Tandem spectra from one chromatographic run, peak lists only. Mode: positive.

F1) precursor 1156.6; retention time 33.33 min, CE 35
365.3 7
405.4 28
407.1 10
423.3 100
424.4 9
441.2 19
549.2 17
566.7 20
567.4 23
581.4 98
582.5 11
585.0 51
586.1 25
599.0 7
599.6 10
725.2 80
726.4 13
731.1 40
742.9 44
761.2 10
833.0 15
889.0 7
974.0 11
990.5 10
991.2 29
992.2 7
1009.0 70
1010.0 8

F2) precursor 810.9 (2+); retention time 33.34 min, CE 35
308.4 3
456.3 3
658.3 3
666.2 22
667.2 4
679.8 32
680.4 25
681.1 15
722.7 16
723.5 3
727.7 4
736.6 100
737.6 24
788.2 17
789.2 4
792.8 3
793.7 6
794.8 3
994.5 4
995.5 3
1065.6 9
1066.7 4
1164.6 20
1165.7 11
1166.8 5
1221.6 11
1222.6 6
1223.7 3

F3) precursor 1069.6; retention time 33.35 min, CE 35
299.4 4
309.0 2
363.4 2
365.4 6
405.5 7
415.4 2
423.4 71
440.2 5
441.4 17
567.1 58
568.1 2
581.4 78
585.0 11
599.3 21
617.1 6
672.7 5
693.8 3
713.2 2
725.1 73
731.2 4
743.0 18
760.4 4
761.3 2
835.0 2
870.7 5
907.5 4
923.3 100
1009.8 3

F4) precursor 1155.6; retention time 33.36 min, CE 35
365.6 4
395.1 8
405.5 21
407.4 5
423.4 100
441.0 14
553.0 4
567.2 38
581.6 45
585.0 42
587.2 9
599.7 6
617.2 4
725.1 10
731.1 30
743.1 30
761.3 3
810.9 9
811.7 6
813.8 15
847.3 5
888.4 3
947.3 4
990.7 34
1009.0 30
1009.6 12
1093.2 5
1096.7 3

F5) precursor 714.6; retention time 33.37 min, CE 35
516.5 2
534.5 16
552.1 3
573.5 11
574.5 3
600.6 1
696.4 100

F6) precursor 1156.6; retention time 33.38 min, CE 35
394.5 4
405.4 15
406.4 9
407.2 5
423.4 100
424.5 7
440.6 17
441.4 20
549.3 12
550.5 6
566.9 79
581.5 67
582.5 4
585.2 77
599.2 5
725.2 89
726.3 19
731.0 34
743.0 46
760.7 15
973.4 6
991.0 29
992.2 8
1008.2 13
1009.1 58
1010.2 9
1096.6 7
1119.8 5

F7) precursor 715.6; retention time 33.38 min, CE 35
516.6 2
534.4 16
535.5 5
552.0 5
573.5 9
574.5 3
575.6 5
696.4 100
697.4 33

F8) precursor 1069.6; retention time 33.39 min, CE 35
311.2 2
351.4 2
365.4 2
401.3 2
405.5 15
423.4 100
441.3 7
451.7 5
471.6 2
549.1 3
566.4 9
567.1 30
568.4 2
581.4 53
585.0 14
587.5 3
599.3 15
603.6 3
617.2 6
725.3 78
731.3 3
743.0 29
743.6 3
761.5 3
852.7 4
907.3 7
922.6 12
923.2 65

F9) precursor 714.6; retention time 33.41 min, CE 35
516.6 2
534.5 17
552.2 2
573.5 10
574.5 3
696.4 100

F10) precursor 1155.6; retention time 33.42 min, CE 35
359.2 16
365.4 16
389.3 8
405.5 33
423.4 100
433.5 14
441.6 23
535.1 7
553.0 10
566.6 30
567.2 65
581.5 87
584.4 32
692.4 8
713.1 8
716.8 8
725.3 90
726.0 15
730.8 21
731.5 30
743.1 41
810.6 21
812.7 24
907.2 7
991.0 71
1007.3 8
1008.9 23
1101.2 8

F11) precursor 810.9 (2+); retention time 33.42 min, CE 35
308.3 4
439.3 3
456.3 2
665.9 10
666.7 11
671.5 3
680.1 60
681.2 11
722.5 10
723.1 9
727.7 4
728.6 3
736.7 100
737.5 18
738.1 5
787.9 11
788.7 10
793.3 8
794.3 4
994.5 5
1065.6 8
1066.6 4
1164.7 23
1165.6 10
1166.7 4
1221.6 9
1222.7 8
1223.7 2

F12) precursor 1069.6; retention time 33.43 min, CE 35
365.4 6
391.7 4
393.3 5
405.3 20
423.4 90
441.4 29
549.1 12
563.3 3
567.0 75
581.3 86
582.1 3
584.2 4
585.1 13
599.3 26
617.3 4
695.3 3
713.1 2
724.4 3
725.3 74
730.5 3
731.1 9
743.0 25
760.9 4
824.4 2
892.8 2
907.2 3
922.4 4
923.1 100

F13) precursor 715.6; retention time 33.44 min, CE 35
516.6 2
534.4 16
535.5 4
552.1 5
573.5 8
574.5 3
575.5 4
696.4 100
697.5 34

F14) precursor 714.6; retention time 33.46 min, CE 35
516.6 2
534.5 16
552.1 3
573.5 9
574.6 3
601.7 1
696.4 100

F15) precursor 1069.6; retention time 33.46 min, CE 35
365.2 6
393.5 3
405.5 23
423.4 100
441.4 24
537.2 6
549.3 14
566.3 15
567.1 53
580.8 6
581.4 76
584.6 6
585.2 8
587.5 3
599.3 31
617.3 8
713.1 6
724.7 13
725.3 67
731.3 8
742.9 41
760.9 5
872.5 3
893.3 3
905.1 3
906.5 4
922.6 15
923.3 87

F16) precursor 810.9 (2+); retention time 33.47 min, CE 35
308.4 3
456.3 3
538.3 2
609.4 3
666.2 17
667.1 2
680.1 57
681.1 13
722.4 9
723.2 8
727.8 6
728.6 3
736.7 100
737.6 22
788.1 19
789.2 3
792.9 3
793.8 6
994.6 6
995.5 3
1065.5 9
1066.6 4
1067.7 2
1164.6 20
1165.6 10
1166.6 5
1221.7 10
1222.7 9

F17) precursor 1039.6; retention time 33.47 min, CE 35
405.6 8
410.3 6
423.4 100
436.6 9
437.3 17
441.3 9
451.4 7
502.5 10
567.1 47
581.5 75
584.8 36
587.3 12
599.4 22
609.4 13
639.7 6
677.5 27
717.2 14
722.8 6
725.2 79
731.1 18
742.7 17
761.2 20
810.5 7
839.2 14
889.1 10
892.0 7
950.8 11
951.5 13

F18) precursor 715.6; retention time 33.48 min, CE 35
516.6 2
534.4 16
535.5 4
552.2 5
573.5 9
574.6 4
575.6 4
696.4 100
697.5 33

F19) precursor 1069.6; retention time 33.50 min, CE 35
309.2 3
323.0 1
364.4 2
365.4 5
393.5 2
405.4 17
423.4 86
441.4 29
536.9 2
537.7 1
549.3 14
567.0 62
581.4 73
584.6 4
585.2 8
587.3 2
599.4 31
617.5 7
713.1 3
725.1 63
726.0 2
731.0 15
742.5 8
743.3 24
761.0 13
907.2 3
923.1 100
923.8 2

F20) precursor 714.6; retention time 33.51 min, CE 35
516.6 2
534.4 15
552.1 2
573.5 9
574.6 3
600.5 1
696.4 100

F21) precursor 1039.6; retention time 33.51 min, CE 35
321.7 6
365.4 11
405.3 30
423.5 100
441.3 10
455.0 10
549.7 5
567.1 63
581.5 67
584.9 40
587.4 4
638.2 4
663.5 8
695.3 4
713.3 5
725.2 79
731.1 35
742.5 22
743.1 23
761.2 4
810.8 4
875.1 10
889.4 11
892.6 4
893.4 15
920.7 15
1003.4 4
1022.2 4

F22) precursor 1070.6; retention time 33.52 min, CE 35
365.4 5
405.4 11
406.4 4
423.4 76
424.5 11
441.3 33
442.4 5
537.2 3
549.3 9
566.4 8
567.1 59
568.1 10
581.3 53
582.4 12
585.0 15
599.3 18
600.4 4
617.5 6
713.1 4
725.1 70
726.3 13
730.7 5
731.3 6
742.9 27
744.2 7
760.9 10
923.1 100
924.2 21

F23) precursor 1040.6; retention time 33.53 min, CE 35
365.3 10
405.4 15
423.4 97
441.2 14
549.2 9
567.0 72
568.0 6
580.7 6
581.4 66
582.3 5
585.2 29
599.4 7
617.3 9
713.2 11
724.6 10
725.2 100
726.1 6
730.9 38
742.5 17
743.1 54
760.4 12
761.2 11
835.2 5
862.6 4
874.9 18
888.9 11
893.1 18
907.1 19

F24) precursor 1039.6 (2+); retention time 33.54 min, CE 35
365.5 11
403.3 5
405.4 36
423.4 100
441.3 20
451.6 6
549.4 10
566.7 26
567.3 46
580.9 13
581.5 67
584.9 29
599.5 11
617.4 8
677.4 6
695.1 8
713.1 8
725.2 64
730.6 11
731.3 18
742.7 41
761.3 7
862.6 5
871.0 7
888.8 21
889.5 5
892.9 15
907.2 20

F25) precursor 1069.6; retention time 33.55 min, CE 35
365.4 3
393.4 2
395.8 3
397.3 1
405.4 17
407.5 2
423.5 100
441.4 24
509.3 1
537.3 3
549.3 6
567.0 63
581.4 60
585.1 16
587.6 2
599.4 19
616.9 3
617.5 4
677.0 1
713.2 7
725.2 62
731.1 4
742.6 13
743.2 22
760.7 7
761.4 2
907.2 4
923.1 89

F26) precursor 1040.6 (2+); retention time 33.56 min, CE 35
365.5 5
405.4 17
423.4 92
424.5 5
441.3 13
549.1 10
567.0 65
581.5 77
582.5 5
584.9 36
585.9 3
599.2 12
713.2 6
717.2 3
725.1 100
731.1 40
742.3 19
743.0 58
743.9 3
760.3 5
761.0 15
863.1 5
874.9 7
889.2 10
890.0 4
892.6 6
893.3 12
907.1 19

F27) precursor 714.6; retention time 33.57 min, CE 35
516.6 3
534.5 16
552.0 2
573.5 7
574.6 3
696.4 100

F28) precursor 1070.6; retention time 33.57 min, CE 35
365.4 3
405.4 11
423.4 66
424.4 13
441.3 24
442.4 3
537.2 3
549.3 8
550.4 4
567.0 57
568.1 9
581.4 46
582.5 11
585.0 11
599.5 16
617.4 6
713.1 3
725.1 73
726.2 11
731.1 12
742.9 32
744.1 8
760.6 3
761.2 5
889.1 2
907.1 3
923.2 100
924.3 23

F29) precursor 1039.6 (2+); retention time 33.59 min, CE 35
365.4 6
405.3 25
407.5 3
421.3 2
423.4 100
441.4 15
454.9 3
549.2 10
549.9 3
566.5 15
567.2 42
581.4 73
584.9 25
587.1 3
599.4 13
617.5 2
713.2 6
717.2 3
725.2 86
731.1 29
743.0 31
760.7 11
873.7 4
874.8 7
889.0 4
892.9 11
907.1 9
948.8 3

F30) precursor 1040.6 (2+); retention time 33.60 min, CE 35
365.4 5
405.5 19
423.4 93
440.8 8
441.5 8
454.8 3
549.2 6
567.0 71
581.4 74
584.9 33
599.4 10
617.2 5
677.2 2
695.2 3
713.2 7
717.2 6
725.2 100
730.0 3
731.1 37
742.9 65
760.8 19
863.4 7
873.3 3
874.9 6
888.7 5
889.4 4
893.1 15
907.1 14

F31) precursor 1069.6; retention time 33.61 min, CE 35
365.4 7
373.1 3
379.2 2
404.9 2
405.6 12
423.4 100
441.4 33
487.2 3
549.3 20
567.1 66
581.5 77
584.7 8
585.4 8
587.3 5
599.4 30
617.4 15
677.2 2
713.3 6
725.1 68
731.0 12
742.7 25
743.4 13
760.3 3
761.2 4
871.1 6
907.3 4
923.1 90
928.2 3

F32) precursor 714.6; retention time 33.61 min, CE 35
516.7 3
534.4 15
552.2 3
573.5 9
574.5 3
696.4 100

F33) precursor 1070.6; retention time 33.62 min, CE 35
371.5 4
405.5 7
423.3 98
424.4 18
441.4 25
442.3 4
537.2 4
548.9 5
549.6 9
566.5 8
567.2 52
568.2 10
581.4 48
582.3 15
585.2 10
599.4 15
617.5 5
713.3 5
725.1 65
726.2 21
731.1 11
732.4 4
743.0 31
744.0 7
761.5 5
907.0 10
923.0 100
924.1 33

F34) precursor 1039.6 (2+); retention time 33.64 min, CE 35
365.3 9
405.5 19
423.3 100
441.4 15
533.3 2
549.2 10
567.0 61
581.3 88
583.7 5
584.6 9
585.3 15
587.2 3
599.3 17
616.7 4
617.6 3
713.2 5
724.6 8
725.2 70
731.2 23
742.9 54
761.1 11
853.1 3
874.7 3
889.0 13
889.6 3
892.9 12
906.3 2
907.1 8

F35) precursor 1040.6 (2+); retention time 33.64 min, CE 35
365.5 7
405.6 17
423.3 100
441.3 20
549.2 9
566.9 74
581.4 95
585.0 40
599.4 14
617.2 6
677.2 7
712.8 3
713.4 4
717.2 4
724.6 9
725.3 98
731.0 39
742.0 6
743.0 66
760.9 16
862.9 9
874.2 3
875.0 7
888.3 5
889.1 12
892.9 18
906.7 8
907.3 10

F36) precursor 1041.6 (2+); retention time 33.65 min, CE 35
405.5 19
423.4 72
424.5 40
441.6 12
550.1 10
567.0 100
568.0 26
581.4 49
582.4 32
584.8 38
599.1 7
600.3 10
617.5 12
713.2 9
725.1 94
726.1 57
731.0 57
732.1 24
743.0 72
744.0 22
760.9 29
762.2 10
874.7 9
889.1 14
892.9 30
893.9 18
907.0 32
907.9 25

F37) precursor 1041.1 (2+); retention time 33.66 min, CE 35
405.5 22
423.4 93
424.5 16
441.4 17
549.2 6
550.0 8
567.0 80
568.2 10
581.3 71
582.5 7
585.0 43
599.4 7
713.2 8
717.2 6
725.2 100
726.3 22
730.6 8
731.3 46
742.2 9
743.0 88
744.2 6
760.9 27
863.2 9
875.2 6
889.0 16
893.0 20
907.0 33
908.1 8

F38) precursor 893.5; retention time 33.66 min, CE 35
259.3 3
269.4 3
295.3 2
323.1 2
365.4 9
405.5 20
423.5 100
441.2 17
445.0 2
535.2 3
549.2 8
567.1 64
581.5 95
583.6 6
585.0 24
599.3 18
617.1 3
632.2 5
659.4 3
699.4 4
725.2 90
725.8 5
741.8 2
743.0 36
743.6 6
760.8 5
803.0 7
874.9 5

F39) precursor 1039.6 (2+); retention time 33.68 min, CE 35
365.5 8
393.2 4
403.3 3
405.4 20
423.5 100
441.3 15
533.5 3
549.6 4
566.5 11
567.2 57
581.4 61
583.7 3
585.0 23
599.3 15
616.9 3
617.5 3
712.7 3
713.4 6
716.8 4
725.2 73
731.0 26
742.4 7
743.0 40
760.9 12
862.7 2
888.9 20
893.0 15
907.1 16

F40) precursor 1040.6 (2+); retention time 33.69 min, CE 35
365.4 6
377.1 3
405.6 19
423.4 100
424.5 8
441.3 17
549.1 8
566.6 6
567.2 67
581.4 78
582.6 6
584.5 10
585.2 22
599.3 14
617.1 4
713.1 5
724.6 5
725.2 86
731.1 34
742.9 68
760.8 22
863.2 5
874.6 4
875.5 6
888.3 7
889.1 9
892.9 28
907.0 14

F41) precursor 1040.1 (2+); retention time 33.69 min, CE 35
365.3 5
405.4 19
423.4 100
441.4 11
549.4 4
566.3 10
567.1 52
581.4 75
584.2 7
585.1 24
599.3 12
617.3 3
677.2 3
713.1 4
717.2 2
724.6 4
725.3 66
731.1 30
741.9 6
743.1 55
760.9 12
863.2 6
871.1 3
874.8 7
889.0 9
892.9 14
906.6 3
907.3 11

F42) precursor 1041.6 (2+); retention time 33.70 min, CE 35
405.5 19
423.3 100
424.5 49
441.3 11
567.1 87
568.1 25
581.3 39
582.5 30
585.2 52
586.3 12
725.2 63
726.3 55
731.0 42
732.2 20
742.8 83
744.0 55
760.9 35
761.7 13
863.0 15
864.0 12
874.9 12
888.2 14
889.2 16
890.3 14
893.2 27
894.2 13
906.9 30
908.0 43

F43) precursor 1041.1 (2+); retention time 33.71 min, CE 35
365.3 6
405.4 14
423.4 84
424.6 7
441.2 22
549.1 12
567.0 82
581.3 55
584.0 4
585.0 31
599.3 7
617.2 4
713.0 9
725.2 100
726.3 7
731.0 44
732.2 4
742.4 12
743.0 66
744.1 4
761.1 22
863.2 11
874.7 5
875.3 6
888.5 5
889.3 10
892.9 22
907.2 16

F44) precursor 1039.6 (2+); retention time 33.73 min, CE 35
365.4 9
405.4 23
423.3 100
441.3 18
457.6 2
533.1 4
549.2 4
567.0 63
581.5 79
584.9 19
586.9 2
599.3 8
617.1 3
695.2 4
713.0 9
717.1 2
724.7 12
725.3 75
731.0 30
742.9 38
743.6 4
760.9 17
857.4 2
863.0 3
874.9 4
888.9 10
893.2 10
907.1 10

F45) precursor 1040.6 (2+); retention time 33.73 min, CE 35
305.1 3
365.4 3
405.4 13
423.3 95
424.3 2
440.6 3
441.3 10
549.3 4
567.1 53
581.4 65
585.0 31
587.3 5
599.3 10
617.3 3
713.2 5
717.2 5
725.1 100
730.3 3
731.0 34
742.1 4
742.9 59
761.1 16
853.0 4
863.0 5
875.1 8
889.0 14
893.0 16
907.0 16

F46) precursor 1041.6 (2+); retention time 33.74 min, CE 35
405.4 19
423.4 96
424.4 44
441.2 25
442.3 13
566.9 68
568.1 54
581.3 40
582.3 34
584.9 44
585.8 33
617.1 13
716.9 11
725.1 100
726.3 75
731.0 58
732.2 21
742.7 64
743.3 40
744.0 34
760.8 14
761.6 15
864.2 12
874.8 12
889.0 21
893.0 31
907.1 30
908.4 13

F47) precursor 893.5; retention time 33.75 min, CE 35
349.6 2
351.3 4
365.4 2
393.0 2
403.7 2
405.5 18
419.6 2
421.5 2
423.4 92
431.3 2
441.2 8
451.4 2
549.0 5
567.0 54
581.4 97
585.1 13
599.2 11
601.4 2
617.2 4
725.2 100
742.9 35
745.3 3
746.7 2
760.9 10
780.5 2
803.8 6
827.7 3
857.7 4

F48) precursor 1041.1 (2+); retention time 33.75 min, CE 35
365.5 4
405.4 11
423.4 83
424.4 8
441.3 13
549.4 7
566.4 5
567.0 66
581.4 62
582.6 4
584.9 43
599.3 11
713.0 6
717.2 5
725.1 100
726.2 10
731.0 38
742.1 4
742.9 61
744.0 5
760.6 9
761.2 6
874.4 7
875.1 5
889.2 14
892.9 23
906.5 4
907.3 16

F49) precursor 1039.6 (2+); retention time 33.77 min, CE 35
305.2 3
323.3 4
365.4 9
405.4 23
423.4 91
441.3 17
549.0 10
566.4 14
567.1 55
581.4 100
584.6 13
585.2 21
599.3 13
616.9 6
713.1 13
717.1 3
725.1 98
731.0 36
742.2 5
743.0 45
761.0 9
863.0 6
875.1 8
889.2 16
891.1 3
892.9 17
893.5 4
907.1 17

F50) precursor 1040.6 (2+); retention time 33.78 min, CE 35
365.3 7
405.4 22
423.4 95
441.3 13
548.9 5
567.0 84
581.3 71
584.4 2
585.1 30
599.5 9
677.3 4
712.9 6
716.9 5
725.2 100
730.4 6
731.1 30
742.0 4
743.0 53
760.9 18
862.9 9
874.6 8
875.4 3
888.8 12
889.5 4
892.0 3
893.0 14
907.1 18
985.0 3

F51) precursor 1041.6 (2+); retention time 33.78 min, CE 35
405.5 24
423.4 82
424.3 28
441.2 17
549.1 12
567.0 81
568.0 38
581.5 79
582.5 50
584.9 53
586.0 32
599.3 18
717.2 12
725.2 100
726.3 64
731.1 61
732.1 32
742.4 19
743.0 77
744.0 48
761.2 17
762.0 22
863.0 13
888.9 16
893.2 32
894.3 14
907.0 34
908.2 15

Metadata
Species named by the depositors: Glycine max
Mass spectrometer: LTQ-FT (Thermo Fisher Scientific)
Run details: tissue: green seed; cultivar: Koitozairai; organism: Glycine max
Dataset: Comparison of seed metabolites among soybean varieties
